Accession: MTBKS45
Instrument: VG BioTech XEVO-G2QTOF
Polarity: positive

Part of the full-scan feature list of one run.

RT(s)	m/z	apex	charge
43	384.930	7.8e2	-
43	413.871	4.9e2	-
43	88.954	4.0e2	-
43	541.890	3.9e2	-
43	243.001	3.7e2	-
43	460.846	7.6e2	-
43	242.000	7.2e2	-
43	226.985	3.7e2	-
43	107.002	3.6e2	-
43	115.989	6.3e2	-
43	703.797	4.9e2	-
43	383.931	4.6e2	-
43	429.903	4.3e2	-
43	655.862	6.1e2	-
43	590.806	4.6e2	-
43	718.767	3.4e2	-
43	671.835	6.7e2	-
43	656.848	4.5e2	-
43	171.992	4.2e2	-
43	331.935	3.4e2	-
44	687.823	7.3e2	-
44	61.008	7.2e2	-
44	688.814	6.6e2	-
44	413.867	5.5e2	-
44	802.799	3.5e2	-
44	382.928	8.1e2	-
44	559.856	7.2e2	-
44	94.046	7.1e2	-
44	589.816	6.2e2	-
44	656.867	5.1e2	-
44	446.875	4.7e2	-
44	332.894	4.6e2	-
44	68.984	4.2e2	-
44	384.927	6.8e2	-
44	134.996	5.9e2	-
44	113.010	4.3e2	-
44	430.902	4.0e2	-
44	220.944	3.7e2	-
44	285.930	3.6e2	-
44	129.980	6.6e2	-
44	82.015	5.7e2	-
44	528.865	5.6e2	-
44	300.906	5.2e2	-
44	576.832	4.8e2	-
44	401.906	4.7e2	-
44	220.983	4.1e2	-
44	639.896	3.4e2	-
44	202.935	7.6e2	1
44	82.538	7.0e2	-
44	654.866	6.1e2	-
44	145.015	4.7e2	-
44	413.873	4.6e2	-
44	88.992	4.6e2	-
44	348.872	4.0e2	-
44	118.000	4.0e2	-
44	157.017	3.7e2	-
44	466.884	3.4e2	-
44	129.040	6.4e2	-
44	640.882	4.1e2	-
44	817.773	4.1e2	1
44	117.997	3.7e2	-
44	544.841	4.5e2	-
44	348.867	4.4e2	-
44	362.887	4.2e2	-
44	630.828	3.8e2	-
44	689.813	3.8e2	-
44	637.819	3.4e2	-
44	116.986	8.2e2	-
44	70.014	7.1e2	-
44	73.533	5.4e2	-
44	300.900	4.6e2	-
45	203.973	7.9e2	-
45	430.861	6.0e2	-
45	66.020	5.6e2	-
45	800.799	3.4e2	-
45	90.526	7.7e2	-
45	670.833	7.5e2	-
45	462.849	6.9e2	-
45	590.809	4.7e2	-
45	242.003	5.7e2	-
45	580.831	3.8e2	-
45	402.903	3.8e2	-
45	219.987	3.7e2	-
45	330.931	7.2e2	-
45	134.000	6.0e2	-
45	445.880	6.0e2	-
45	429.900	5.8e2	-
45	87.995	5.2e2	-
45	145.018	3.6e2	-
45	415.877	8.2e2	-
45	382.924	6.7e2	-
45	61.007	6.6e2	-
45	429.849	6.4e2	-
45	226.987	6.1e2	-
45	604.790	5.2e2	-
45	140.964	4.4e2	-
45	167.016	5.7e2	-
45	116.988	5.7e2	-
45	346.910	5.0e2	-
45	642.851	3.5e2	-
45	270.947	3.5e2	-
45	268.950	6.9e2	-
45	82.539	6.8e2	-
45	68.983	6.5e2	-
45	383.927	5.2e2	-
45	170.068	4.1e2	-
45	124.979	3.8e2	-
45	446.872	5.6e2	-
45	704.799	5.4e2	-
45	559.855	5.2e2	-
45	286.923	3.8e2	-
45	313.925	7.2e2	-
45	430.855	5.0e2	-
45	241.997	4.6e2	-
45	541.889	3.5e2	-
46	384.921	3.4e2	-
46	158.962	3.6e2	-
46	247.893	3.8e2	-
46	94.048	3.6e2	-
46	230.892	5.3e2	-
46	147.113	3.7e2	-
46	130.087	6.1e2	-
47	350.886	6.6e2	-
47	238.903	6.6e2	-
47	324.860	3.8e2	-
47	664.747	3.4e2	-
47	129.140	5.6e2	-
47	382.842	5.1e2	-
47	466.803	4.4e2	-
47	422.800	4.0e2	-
47	518.815	3.7e2	-
47	634.727	3.6e2	-
47	552.757	3.5e2	-
47	366.865	7.5e2	-
47	340.839	5.2e2	-
47	618.750	3.8e2	-
47	590.728	3.6e2	-
47	304.895	3.5e2	-
47	223.025	6.0e2	-
47	472.816	5.0e2	-
47	740.673	4.6e2	-
47	406.826	4.6e2	-
47	574.750	4.5e2	-
47	506.765	5.8e2	-
47	102.056	5.2e2	-
47	422.806	5.0e2	-
47	588.729	4.8e2	-
47	252.882	4.0e2	-
47	658.719	3.4e2	-
47	324.866	3.4e2	-
47	252.885	4.6e2	-
47	164.075	4.0e2	-
48	672.693	4.1e2	-
48	204.872	4.0e2	-
48	572.747	7.9e2	-
48	490.779	4.1e2	-
48	210.883	6.9e2	-
48	510.779	4.5e2	-
48	908.592	3.4e2	-
48	360.833	3.9e2	-
48	545.736	3.6e2	-
48	610.722	7.6e2	-
48	796.623	3.9e2	-
48	462.768	7.0e2	-
48	710.657	6.9e2	-
48	404.822	4.7e2	-
48	696.683	4.7e2	-
48	948.564	3.5e2	-
48	512.784	3.4e2	-
48	628.695	5.3e2	-
48	459.780	3.5e2	-
48	740.685	3.4e2	-
48	694.696	5.2e2	-
48	778.654	5.1e2	-
48	780.641	4.4e2	-
49	712.651	7.8e2	-
49	694.686	6.9e2	-
49	794.619	6.9e2	-
49	510.786	5.4e2	-
49	376.809	4.6e2	-
49	946.557	4.2e2	-
49	864.600	4.0e2	-
49	399.908	3.9e2	-
49	192.910	3.7e2	-
49	251.032	8.2e2	-
49	612.715	5.8e2	-
49	862.609	5.7e2	-
49	321.870	5.0e2	-
49	588.740	4.2e2	-
49	946.571	3.6e2	-
49	824.643	3.4e2	-
49	878.576	4.7e2	-
49	204.869	3.9e2	-
49	190.166	3.4e2	-
49	188.177	3.4e2	-
49	426.825	4.8e2	-
49	504.769	5.8e2	-
49	404.829	4.4e2	-
49	315.949	6.2e2	-
49	236.908	7.5e2	-
